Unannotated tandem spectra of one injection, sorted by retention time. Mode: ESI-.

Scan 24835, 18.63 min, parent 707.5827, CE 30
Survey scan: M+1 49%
142.043 = 92%, 155.004 = 94%, 191.025 = 76%, 434.976 = 100%

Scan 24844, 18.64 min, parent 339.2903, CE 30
51.089 = 11%, 90.692 = 11%, 201.776 = 11%, 204.246 = 12%, 339.288 = 100%

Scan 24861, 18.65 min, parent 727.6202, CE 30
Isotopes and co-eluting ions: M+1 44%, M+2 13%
89.411 = 38%, 101.684 = 33%, 104.193 = 31%, 125.957 = 43%, 281.249 = 77%, 371.509 = 39%, 464.610 = 37%, 667.642 = 100%

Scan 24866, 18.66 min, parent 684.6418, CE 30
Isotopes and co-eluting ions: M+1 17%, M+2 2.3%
114.046 = 21%, 145.828 = 23%, 228.090 = 21%, 228.119 = 19%, 238.166 = 23%, 238.198 = 19%, 421.046 = 21%, 625.629 = 100%

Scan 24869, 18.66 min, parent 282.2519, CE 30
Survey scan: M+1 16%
164.126 = 8%, 170.924 = 6%, 201.026 = 8%, 269.988 = 7%, 282.252 = 100%

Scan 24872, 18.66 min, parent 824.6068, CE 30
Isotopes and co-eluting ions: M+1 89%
100.934 = 100%, 158.426 = 22%, 158.976 = 70%, 194.517 = 24%, 227.108 = 27%, 367.471 = 25%

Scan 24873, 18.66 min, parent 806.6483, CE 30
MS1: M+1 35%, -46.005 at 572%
100.934 = 73%, 108.922 = 59%, 119.129 = 78%, 141.017 = 100%, 144.061 = 67%, 632.183 = 66%

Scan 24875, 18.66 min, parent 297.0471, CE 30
114.070 = 50%, 120.968 = 46%, 121.030 = 60%, 133.820 = 58%, 297.050 = 100%

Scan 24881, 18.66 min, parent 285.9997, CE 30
59.014 = 100%, 225.981 = 29%

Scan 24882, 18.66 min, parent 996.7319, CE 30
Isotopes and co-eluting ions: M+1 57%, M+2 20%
131.074 = 53%, 141.017 = 100%, 335.271 = 47%, 854.721 = 79%, 876.689 = 64%

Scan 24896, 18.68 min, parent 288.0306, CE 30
59.014 = 100%, 185.963 = 5%, 203.973 = 10%, 227.973 = 16%, 228.980 = 5%

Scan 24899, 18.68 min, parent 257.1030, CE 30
170.821 = 39%, 257.104 = 100%

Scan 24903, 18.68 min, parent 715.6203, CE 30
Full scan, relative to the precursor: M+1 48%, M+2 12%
78.843 = 33%, 150.377 = 37%, 654.631 = 49%, 655.634 = 100%

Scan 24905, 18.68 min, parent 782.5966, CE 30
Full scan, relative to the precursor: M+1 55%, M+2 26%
100.934 = 100%, 158.975 = 78%, 273.702 = 14%, 396.701 = 16%

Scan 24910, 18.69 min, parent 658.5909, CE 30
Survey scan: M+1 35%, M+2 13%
77.739 = 65%, 87.009 = 100%, 355.871 = 69%

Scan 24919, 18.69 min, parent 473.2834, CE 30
57.035 = 9%, 59.014 = 32%, 102.916 = 7%, 473.283 = 100%

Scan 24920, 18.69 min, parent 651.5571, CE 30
100.933 = 15%, 164.065 = 11%, 225.223 = 25%, 232.757 = 9%, 254.249 = 56%, 268.266 = 35%, 285.341 = 10%, 286.275 = 100%, 337.348 = 92%, 365.343 = 34%
383.356 = 36%, 390.379 = 17%, 408.386 = 100%, 409.388 = 9%, 424.380 = 19%, 586.598 = 22%, 620.601 = 31%, 634.615 = 63%

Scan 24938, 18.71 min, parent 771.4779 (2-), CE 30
152.996 = 22%, 170.260 = 7%, 301.219 = 16%, 303.233 = 100%, 304.238 = 21%, 305.249 = 25%, 439.227 = 13%

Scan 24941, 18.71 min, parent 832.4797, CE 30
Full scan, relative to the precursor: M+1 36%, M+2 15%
100.594 = 86%, 109.282 = 94%, 144.080 = 77%, 154.265 = 92%, 329.490 = 100%

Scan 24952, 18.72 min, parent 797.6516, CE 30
94.554 = 50%, 100.934 = 100%

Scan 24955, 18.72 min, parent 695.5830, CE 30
223.207 = 8%, 224.210 = 3%, 249.222 = 7%, 250.226 = 3%, 349.348 = 4%, 350.351 = 4%, 366.374 = 6%, 367.373 = 6%, 368.361 = 3%, 392.390 = 18%
393.393 = 21%, 408.385 = 3%, 409.388 = 3%, 587.598 = 3%, 603.591 = 6%, 604.602 = 3%, 605.607 = 10%, 634.615 = 14%, 635.618 = 100%, 636.619 = 5%

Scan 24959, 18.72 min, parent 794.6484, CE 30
97.066 = 4%, 100.933 = 100%, 101.934 = 3%, 129.019 = 4%, 129.056 = 9%, 141.018 = 5%, 158.975 = 62%, 159.066 = 4%, 400.340 = 2%, 664.622 = 3%

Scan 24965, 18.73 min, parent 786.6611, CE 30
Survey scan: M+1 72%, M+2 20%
121.029 = 100%, 254.249 = 3%, 351.365 = 4%, 397.368 = 3%, 422.402 = 5%, 616.605 = 4%, 646.609 = 3%, 664.626 = 77%, 665.631 = 11%

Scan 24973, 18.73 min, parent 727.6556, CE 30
253.218 = 9%, 254.221 = 6%, 281.249 = 4%, 381.372 = 6%, 382.380 = 4%, 422.402 = 3%, 423.404 = 5%, 424.413 = 12%, 425.419 = 14%, 436.416 = 7%
437.420 = 14%, 619.621 = 2%, 631.625 = 5%, 649.631 = 2%, 665.620 = 5%, 666.635 = 15%, 667.640 = 100%, 668.636 = 5%

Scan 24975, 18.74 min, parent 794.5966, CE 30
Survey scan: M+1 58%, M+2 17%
97.066 = 4%, 100.933 = 100%, 101.025 = 3%, 101.934 = 3%, 115.921 = 3%, 129.020 = 3%, 129.056 = 6%, 158.975 = 68%, 159.068 = 3%, 159.976 = 5%
664.622 = 3%

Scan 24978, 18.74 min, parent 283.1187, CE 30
201.025 = 100%

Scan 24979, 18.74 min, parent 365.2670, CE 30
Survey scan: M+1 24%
147.881 = 13%, 202.009 = 12%, 283.263 = 100%, 365.267 = 14%

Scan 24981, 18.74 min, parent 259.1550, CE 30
59.014 = 61%, 87.009 = 100%, 97.065 = 37%, 99.045 = 32%, 113.061 = 36%, 155.947 = 32%, 259.153 = 68%

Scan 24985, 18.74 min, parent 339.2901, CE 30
339.288 = 100%, 339.335 = 20%

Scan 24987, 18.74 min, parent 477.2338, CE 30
59.014 = 100%, 109.906 = 35%, 136.867 = 32%, 196.173 = 27%

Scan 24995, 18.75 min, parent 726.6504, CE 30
241.217 = 2%, 253.217 = 9%, 254.220 = 4%, 281.249 = 3%, 380.391 = 2%, 381.376 = 6%, 382.377 = 6%, 423.402 = 3%, 424.414 = 10%, 425.419 = 13%
436.416 = 8%, 437.420 = 12%, 631.623 = 4%, 649.631 = 3%, 665.628 = 4%, 666.637 = 15%, 667.640 = 100%, 668.644 = 5%

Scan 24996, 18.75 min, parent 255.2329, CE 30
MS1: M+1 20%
87.009 = 1%, 173.046 = 1%, 255.233 = 100%

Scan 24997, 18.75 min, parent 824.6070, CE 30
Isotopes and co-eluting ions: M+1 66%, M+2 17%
97.066 = 4%, 100.934 = 100%, 101.934 = 3%, 158.976 = 68%, 159.066 = 5%, 159.977 = 2%

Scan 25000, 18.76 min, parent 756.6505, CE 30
121.029 = 44%, 281.249 = 3%, 337.348 = 2%, 383.353 = 10%, 411.384 = 7%, 426.395 = 5%, 438.395 = 5%, 454.425 = 5%, 466.427 = 5%, 678.640 = 2%
696.652 = 100%, 697.655 = 16%

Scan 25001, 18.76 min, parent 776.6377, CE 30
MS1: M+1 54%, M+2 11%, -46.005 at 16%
114.689 = 10%, 141.017 = 100%, 146.781 = 10%, 716.595 = 25%

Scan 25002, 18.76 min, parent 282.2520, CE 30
55.971 = 5%, 84.867 = 6%, 201.025 = 8%, 263.939 = 7%, 282.252 = 100%

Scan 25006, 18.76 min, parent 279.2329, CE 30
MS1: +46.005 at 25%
66.431 = 8%, 134.516 = 10%, 279.233 = 100%

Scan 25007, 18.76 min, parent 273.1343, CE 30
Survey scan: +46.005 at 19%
59.014 = 80%, 87.009 = 48%, 213.077 = 46%, 273.132 = 100%

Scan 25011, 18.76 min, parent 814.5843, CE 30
140.013 = 3%, 148.953 = 25%, 267.233 = 25%, 295.264 = 100%, 295.307 = 4%, 296.269 = 6%, 339.327 = 34%, 340.330 = 3%, 367.359 = 10%, 536.376 = 4%

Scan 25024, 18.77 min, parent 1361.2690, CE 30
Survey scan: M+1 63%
491.500 = 57%, 664.623 = 84%, 665.632 = 100%, 979.090 = 64%, 1023.074 = 62%, 1207.823 = 61%

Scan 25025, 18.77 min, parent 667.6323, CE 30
105.091 = 3%, 113.061 = 3%, 241.218 = 5%, 253.218 = 9%, 254.220 = 7%, 381.375 = 7%, 382.376 = 9%, 424.414 = 8%, 425.417 = 19%, 436.417 = 8%
437.418 = 15%, 619.616 = 4%, 631.625 = 5%, 667.638 = 100%

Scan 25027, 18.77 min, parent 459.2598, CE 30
59.014 = 100%, 87.009 = 33%, 99.045 = 34%, 207.765 = 30%, 379.754 = 34%

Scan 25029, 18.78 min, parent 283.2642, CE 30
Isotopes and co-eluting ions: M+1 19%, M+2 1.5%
201.025 = 1%, 283.264 = 100%

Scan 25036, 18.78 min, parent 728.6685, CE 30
79.882 = 12%, 130.100 = 12%, 185.834 = 13%, 279.236 = 17%, 281.249 = 83%, 328.015 = 14%, 347.293 = 14%, 425.424 = 17%, 426.421 = 16%, 667.640 = 18%
668.641 = 100%

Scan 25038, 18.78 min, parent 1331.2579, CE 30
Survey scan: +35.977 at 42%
159.025 = 78%, 176.975 = 72%, 229.918 = 77%, 314.759 = 72%, 344.086 = 80%, 364.348 = 75%, 384.869 = 76%, 388.695 = 75%, 388.897 = 78%, 430.082 = 95%
575.065 = 75%, 597.712 = 72%, 634.632 = 79%, 643.379 = 76%, 663.921 = 74%, 717.786 = 100%, 804.061 = 76%, 827.724 = 74%, 890.269 = 90%, 1104.622 = 85%
1186.533 = 71%, 1236.171 = 89%

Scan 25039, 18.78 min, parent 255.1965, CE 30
100.947 = 8%, 255.199 = 100%

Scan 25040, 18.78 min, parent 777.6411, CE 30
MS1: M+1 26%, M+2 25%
112.985 = 100%, 113.731 = 19%, 141.017 = 37%, 203.754 = 25%, 389.254 = 63%

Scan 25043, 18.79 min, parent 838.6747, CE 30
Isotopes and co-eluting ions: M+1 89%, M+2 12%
141.017 = 100%, 173.046 = 11%, 375.117 = 3%, 556.735 = 3%, 696.651 = 21%

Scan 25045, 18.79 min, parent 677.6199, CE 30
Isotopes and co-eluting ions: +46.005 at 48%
241.901 = 94%, 357.777 = 90%, 360.438 = 79%, 590.485 = 100%

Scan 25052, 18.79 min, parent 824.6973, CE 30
100.934 = 100%, 101.934 = 5%, 127.002 = 4%, 127.040 = 5%, 158.975 = 71%, 159.976 = 4%, 184.909 = 3%, 294.895 = 4%, 344.133 = 4%

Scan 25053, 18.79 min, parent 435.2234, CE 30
54.052 = 45%, 59.014 = 100%, 83.955 = 33%, 135.851 = 36%, 255.234 = 46%, 339.886 = 41%

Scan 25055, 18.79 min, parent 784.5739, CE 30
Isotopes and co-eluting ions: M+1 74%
87.009 = 100%, 105.136 = 37%, 148.953 = 60%, 553.360 = 33%, 768.880 = 37%

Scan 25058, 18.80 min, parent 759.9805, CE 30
131.145 = 4%, 152.995 = 33%, 277.218 = 26%, 279.233 = 27%, 280.236 = 6%, 281.252 = 4%, 303.233 = 100%, 303.275 = 6%, 304.236 = 21%, 305.248 = 30%
306.255 = 8%, 439.228 = 7%, 653.305 = 4%, 698.661 = 5%, 699.661 = 52%, 700.655 = 5%, 733.181 = 4%

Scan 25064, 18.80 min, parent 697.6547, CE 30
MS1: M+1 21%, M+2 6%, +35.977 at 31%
241.217 = 3%, 253.216 = 3%, 254.221 = 2%, 270.246 = 2%, 338.352 = 2%, 365.383 = 3%, 366.386 = 4%, 383.353 = 4%, 384.357 = 5%, 410.401 = 2%
411.385 = 8%, 412.388 = 11%, 426.396 = 2%, 427.398 = 4%, 438.396 = 2%, 439.397 = 3%, 454.426 = 5%, 455.431 = 8%, 466.429 = 3%, 467.429 = 6%
679.643 = 2%, 697.655 = 100%

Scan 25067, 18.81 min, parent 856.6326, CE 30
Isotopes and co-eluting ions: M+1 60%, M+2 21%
97.066 = 3%, 100.934 = 100%, 101.934 = 3%, 158.975 = 69%, 159.066 = 4%, 159.976 = 3%

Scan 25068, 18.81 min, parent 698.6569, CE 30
241.217 = 2%, 270.250 = 3%, 365.378 = 2%, 366.383 = 3%, 367.387 = 3%, 383.355 = 2%, 384.359 = 3%, 385.364 = 2%, 411.389 = 4%, 412.389 = 8%
413.392 = 6%, 426.394 = 3%, 427.398 = 4%, 428.404 = 4%, 439.398 = 3%, 454.427 = 3%, 455.433 = 6%, 456.433 = 5%, 467.431 = 5%, 468.433 = 4%
662.640 = 2%, 698.658 = 100%

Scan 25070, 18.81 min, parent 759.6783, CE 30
113.060 = 4%, 115.081 = 3%, 152.996 = 26%, 225.199 = 3%, 277.217 = 26%, 279.233 = 29%, 303.233 = 100%, 303.275 = 6%, 304.238 = 16%, 305.249 = 36%
306.252 = 6%, 402.428 = 4%, 439.229 = 6%, 577.679 = 4%, 697.657 = 5%, 698.654 = 7%, 699.661 = 39%

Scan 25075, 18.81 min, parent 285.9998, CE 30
50.017 = 13%, 59.014 = 100%, 84.972 = 17%

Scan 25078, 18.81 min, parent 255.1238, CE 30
173.046 = 100%, 255.124 = 57%

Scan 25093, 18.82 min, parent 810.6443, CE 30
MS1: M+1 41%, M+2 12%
111.920 = 6%, 112.986 = 100%, 215.230 = 7%, 551.739 = 6%

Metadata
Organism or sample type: Caenorhabditis elegans
Acquired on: Thermo Orbitrap ID-X Tribrid
Sample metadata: time: day 1 adult; genotype: osm-8(dr170) ptr-23(dr180) double mutant; method: negative mode lipidomics, C18; material: whole worms (day 1 adults); medium: NGM plates with OP50, 51 mM NaCl; sample source: C.Elegans tissue
Dataset: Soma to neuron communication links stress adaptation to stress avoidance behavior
